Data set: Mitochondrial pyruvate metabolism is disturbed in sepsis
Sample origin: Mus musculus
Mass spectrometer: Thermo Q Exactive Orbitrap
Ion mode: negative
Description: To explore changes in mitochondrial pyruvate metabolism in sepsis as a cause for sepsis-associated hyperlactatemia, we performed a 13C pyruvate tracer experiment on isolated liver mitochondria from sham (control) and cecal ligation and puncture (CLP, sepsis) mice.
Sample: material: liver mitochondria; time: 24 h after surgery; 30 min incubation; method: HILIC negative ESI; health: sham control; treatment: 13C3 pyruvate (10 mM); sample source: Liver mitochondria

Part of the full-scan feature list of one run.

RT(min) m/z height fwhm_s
8.75 103.040 1.8e7 6
8.76 78.959 1.8e7 6
8.84 96.969 7.6e7 8
8.91 96.969 4.4e7 3
8.91 92.034 4.0e7 2
8.94 92.034 1.2e8 5
8.96 92.034 1.0e8 2
8.98 92.034 1.2e8 2
9.00 92.034 1.2e8 6
9.02 141.017 2.4e7 3
9.02 139.080 1.8e7 13
9.04 141.017 2.5e7 3
9.05 96.969 3.4e7 5
9.10 96.969 3.0e7 2
9.13 96.969 2.8e7 7
9.13 103.040 2.1e7 2
9.14 141.017 3.0e7 6
9.22 116.928 3.8e7 4
9.22 115.921 1.7e7 3
9.23 92.034 2.7e7 6
9.25 141.017 3.4e7 14
9.25 96.969 2.4e7 9
9.32 107.053 1.5e7 5
9.33 116.928 3.5e7 10
9.33 115.921 1.7e7 8
9.37 107.053 2.1e7 2
9.38 116.928 3.4e7 4
9.38 103.040 2.8e7 4
9.38 87.009 1.9e7 29
9.39 141.017 3.2e7 27
9.39 115.921 1.8e7 3
9.46 107.053 3.2e7 7
9.47 105.047 1.9e7 10
9.50 107.053 3.6e7 11
9.50 115.921 1.8e7 10
9.56 87.009 2.2e7 11
9.61 306.075 1.3e8 17
9.61 115.921 1.7e7 5
9.64 103.040 2.9e7 18
9.69 90.019 1.7e7 10
9.70 87.009 2.4e7 9
9.70 115.921 2.1e7 5
9.75 87.009 2.3e7 5
9.75 115.921 1.9e7 5
9.76 116.928 3.0e7 10
9.77 90.019 6.4e7 4
9.78 110.985 1.5e7 4
9.79 90.019 7.4e7 2
9.81 90.019 1.5e8 3
9.81 110.985 1.6e7 4
9.82 115.921 1.7e7 4
9.84 90.019 1.7e8 3
9.85 90.019 1.9e8 2
9.87 90.019 2.7e8 2
9.89 90.019 2.8e8 2
9.90 90.019 3.2e8 2
9.91 90.019 3.9e8 3
9.92 90.019 4.2e8 2
9.93 90.019 4.2e8 2
9.94 203.026 4.3e7 39
9.96 90.019 5.9e8 3
9.99 90.019 6.1e8 3
10.01 90.019 6.7e8 3
10.03 90.019 8.3e8 2
10.04 90.019 7.9e8 2
10.05 108.029 2.0e7 2
10.06 90.019 9.3e8 3
10.09 108.029 2.4e7 3
10.10 90.019 9.5e8 3
10.11 90.019 9.5e8 2
10.12 89.016 2.2e7 2
10.13 90.019 1.1e9 2
10.16 90.019 1.1e9 2
10.16 90.019 1.1e9 2
10.20 90.019 1.2e9 5
10.21 89.016 3.1e7 7
10.23 90.019 1.2e9 2
10.25 90.019 1.3e9 3
10.25 108.029 3.4e7 5
10.26 90.019 1.2e9 2
10.28 90.019 1.3e9 3
10.31 89.016 3.2e7 16
10.32 90.019 1.3e9 3
10.36 90.019 1.2e9 6
10.44 108.029 2.0e7 3
10.45 90.019 1.0e9 3
10.46 138.067 2.1e7 6
10.46 108.029 2.0e7 3
10.47 90.019 8.4e8 2
10.49 90.019 8.8e8 3
10.50 138.067 2.2e7 10
10.50 89.016 1.9e7 3
10.58 203.026 4.1e7 13
10.61 90.019 5.6e8 6
10.66 116.928 1.9e7 7
10.72 115.921 2.1e7 5
10.74 90.019 2.1e8 3
10.76 103.040 1.9e7 6
10.76 141.017 1.8e7 3
10.80 90.019 1.5e8 2
10.82 90.019 1.6e8 8
10.83 103.040 2.1e7 3
10.84 141.017 2.1e7 3
10.85 103.040 1.9e7 2
10.88 103.040 2.0e7 3
10.92 90.019 1.2e8 9
10.94 87.009 3.8e7 12
10.95 115.921 2.1e7 5
11.00 87.009 3.9e7 3
11.01 103.040 2.2e7 12
11.05 87.009 3.8e7 3
11.06 90.019 8.5e7 3
11.06 87.009 4.2e7 5
11.09 141.017 2.0e7 3
11.11 90.019 9.3e7 8
11.13 116.928 2.4e7 34
11.19 90.019 7.4e7 3
11.20 323.026 2.6e7 21
11.21 87.009 4.0e7 3
11.22 103.040 2.1e7 7
11.23 90.019 7.1e7 9
11.23 87.009 3.9e7 2
11.26 141.017 2.5e7 12
11.36 90.019 5.7e7 2
11.36 115.921 2.7e7 24
11.37 116.928 2.4e7 17
11.37 103.040 2.0e7 2
11.37 204.087 1.5e7 38
11.38 90.019 5.6e7 3
11.43 90.019 5.9e7 10
11.43 141.017 2.6e7 14
11.47 101.024 2.4e7 9
11.52 115.921 3.0e7 10
11.53 101.024 2.6e7 5
11.55 116.928 2.6e7 16
11.56 101.024 2.7e7 2
11.56 141.017 2.5e7 5
11.56 87.045 1.5e7 2
11.57 87.045 1.6e7 2
11.59 141.017 2.4e7 6
11.60 90.019 4.7e7 5
11.60 115.921 2.6e7 3
11.60 103.040 1.7e7 2
11.68 90.019 4.0e7 3
11.70 90.019 4.2e7 9
11.70 101.024 3.8e7 3
11.71 141.017 2.4e7 6
11.74 101.024 4.5e7 6
11.74 87.045 2.5e7 3
11.78 90.019 3.3e7 3
11.79 115.921 2.5e7 3
11.79 103.040 1.6e7 76
11.81 141.017 2.3e7 5
11.81 116.928 2.0e7 12
11.83 141.017 2.1e7 3
11.85 90.019 3.3e7 3
11.90 87.045 3.6e7 10
11.92 101.024 5.1e7 2
11.92 87.045 3.6e7 2
11.92 90.019 3.2e7 3
11.94 115.921 2.4e7 2
11.95 101.024 5.6e7 3
11.95 90.019 3.6e7 24
11.97 115.921 2.3e7 4
11.97 218.103 1.6e7 19
11.97 87.009 1.5e7 9
11.98 101.024 4.9e7 2
12.00 101.024 5.0e7 3
12.00 115.921 2.3e7 2
12.02 115.921 2.2e7 3
12.02 141.017 2.0e7 4
12.05 87.045 5.1e7 9
12.05 115.921 2.4e7 3
12.07 141.017 2.2e7 9
12.08 87.045 5.5e7 3
12.08 101.024 4.9e7 3
12.11 87.045 5.8e7 2
12.11 101.024 4.7e7 3
12.13 115.921 2.7e7 3
12.15 116.928 2.0e7 3
12.23 87.045 7.7e7 6
12.25 101.024 5.8e7 4
12.32 101.024 6.9e7 6
12.32 202.072 2.3e7 36
12.33 87.045 1.1e8 6
12.34 90.019 2.7e7 5
12.34 116.928 1.7e7 2
12.35 115.921 3.3e7 17
12.36 116.928 2.3e7 16
12.37 87.045 1.1e8 6
12.37 101.024 6.6e7 5
12.39 346.053 6.4e7 16
12.39 202.072 1.9e7 12
12.40 90.019 2.7e7 3
12.42 101.024 6.1e7 3
12.43 116.928 1.9e7 13
12.44 87.045 1.1e8 4
12.46 87.045 1.1e8 5
12.50 101.024 5.5e7 10
12.50 90.019 2.8e7 7
